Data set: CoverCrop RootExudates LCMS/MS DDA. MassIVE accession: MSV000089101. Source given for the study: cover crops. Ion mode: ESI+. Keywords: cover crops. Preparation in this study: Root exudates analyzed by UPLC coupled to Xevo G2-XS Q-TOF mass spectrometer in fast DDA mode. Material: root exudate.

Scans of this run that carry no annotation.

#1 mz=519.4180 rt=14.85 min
peak_list <- data.frame(masses = c(114.0416, 181.0786, 223.0640, 327.0788, 327.9575, 344.1355, 364.2991, 368.0702),
  heights = c(999, 500, 555, 500, 555, 666, 500, 832))

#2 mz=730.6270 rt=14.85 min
peak_list <- data.frame(masses = c(133.0869, 226.9685, 273.9942, 276.0732, 334.8566, 461.5205, 590.3833, 604.5703, 664.3519, 690.6396, 690.6584, 703.4249, 707.4996, 730.6311),
  heights = c(116, 122, 122, 151, 122, 192, 285, 128, 105, 192, 233, 105, 699, 999))

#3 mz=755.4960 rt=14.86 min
peak_list <- data.frame(masses = c(204.1469, 226.1750, 234.1833, 291.2135, 407.2364, 413.2924, 426.8154, 473.9582, 483.3006, 510.9507, 514.4816, 563.3519, 576.5262, 629.3923, 654.6758, 689.9662, 709.5520, 710.7875, 715.5208, 715.5677, 726.8123, 727.4834, 741.3793, 741.7517, 743.4832, 755.5034),
  heights = c(105, 100, 100, 139, 278, 105, 328, 105, 139, 100, 194, 111, 139, 111, 183, 133, 100, 105, 128, 233, 100, 117, 111, 128, 144, 999))

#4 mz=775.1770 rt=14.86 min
peak_list <- data.frame(masses = c(179.1123, 183.1767, 187.1120, 207.1470, 250.1506, 367.2299, 409.2527, 448.2686, 603.2897, 683.1087, 690.6284, 699.8298, 707.4921, 712.4417, 719.4944, 730.1558, 730.4244, 741.4454, 750.8688, 758.4644, 762.1037, 773.1937, 775.1785),
  heights = c(58, 39, 39, 39, 37, 56, 42, 39, 35, 52, 44, 35, 65, 75, 35, 39, 48, 40, 71, 164, 40, 56, 999))

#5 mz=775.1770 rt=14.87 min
peak_list <- data.frame(masses = c(88.1070, 115.0733, 144.1010, 185.1354, 213.1355, 294.2182, 356.2914, 449.2828, 457.3137, 493.3139, 535.9739, 549.3370, 550.3656, 607.5138, 624.1821, 651.9330, 654.9714, 690.6324, 746.4976, 747.3599, 771.6952, 775.1879),
  heights = c(67, 58, 99, 52, 194, 61, 52, 58, 64, 55, 58, 72, 72, 84, 52, 133, 96, 72, 93, 64, 104, 999))

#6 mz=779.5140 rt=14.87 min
peak_list <- data.frame(masses = c(243.1414, 269.2444, 283.2638, 283.2824, 285.1039, 298.7499, 329.2395, 371.2282, 423.2586, 427.1330, 501.3720, 516.2102, 561.5616, 689.7413, 733.5903, 741.1240),
  heights = c(587, 793, 617, 999, 705, 529, 676, 529, 587, 646, 617, 793, 558, 529, 529, 529))

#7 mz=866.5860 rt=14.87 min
peak_list <- data.frame(masses = c(239.2366, 281.1951, 331.7369, 442.6765, 547.3321, 629.4144, 631.5192, 674.5139, 735.7040, 784.1146, 790.0077, 799.4272, 844.5599, 851.3420, 861.8375, 866.5931),
  heights = c(46, 85, 56, 62, 46, 51, 62, 69, 72, 51, 62, 46, 46, 54, 54, 999))

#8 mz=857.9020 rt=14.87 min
peak_list <- data.frame(masses = c(115.0764, 144.0730, 214.1720, 269.0362, 337.2484, 370.2452, 403.1557, 446.0414, 482.5370, 615.3669, 723.4886, 773.6929, 788.8054, 798.7234, 802.0560, 835.8357, 857.9006),
  heights = c(50, 38, 121, 42, 38, 44, 44, 40, 52, 36, 66, 46, 52, 38, 36, 44, 999))

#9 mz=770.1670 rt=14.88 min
peak_list <- data.frame(masses = c(74.0936, 85.0653, 233.1877, 287.1165, 369.1987, 389.2427, 505.3518, 540.2075, 593.5142, 595.2141, 600.8407, 612.3038, 621.4215, 634.4380, 669.3804, 686.4567, 692.1315, 694.5194, 709.5693, 711.6625, 724.5930, 734.4586, 741.4957, 753.6084, 770.1572),
  heights = c(127, 156, 134, 134, 156, 297, 148, 297, 198, 191, 141, 141, 127, 417, 134, 127, 283, 148, 212, 148, 127, 163, 141, 127, 999))

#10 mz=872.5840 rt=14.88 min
peak_list <- data.frame(masses = c(191.9442, 192.1557, 235.1419, 510.3922, 609.4277, 655.4282, 674.9431, 742.5515, 771.7001, 787.0252, 787.5788, 826.6722, 832.9261, 846.1485, 872.5783),
  heights = c(32, 82, 77, 32, 34, 90, 37, 48, 29, 384, 38, 35, 43, 42, 999))

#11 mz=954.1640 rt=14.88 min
peak_list <- data.frame(masses = c(102.0981, 371.1042, 371.1809, 392.2136, 414.3003, 503.3209, 585.5173, 644.7756, 730.4699, 743.6522, 769.6834, 770.0964, 800.8139, 829.8206, 872.9739, 903.6058, 905.5956, 912.9972, 914.9755, 954.1716),
  heights = c(78, 123, 74, 78, 82, 111, 86, 184, 107, 90, 90, 78, 102, 115, 98, 82, 74, 78, 82, 999))

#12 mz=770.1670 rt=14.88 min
peak_list <- data.frame(masses = c(97.0660, 175.1433, 201.2573, 302.7023, 316.1971, 380.2509, 397.0599, 453.8297, 499.0654, 505.3638, 534.8599, 621.3567, 648.9232, 656.9307, 678.4866, 692.1314, 698.4500, 711.6059, 734.5311, 770.1688),
  heights = c(77, 188, 47, 44, 47, 81, 44, 47, 47, 44, 44, 49, 101, 72, 59, 52, 54, 49, 47, 999))
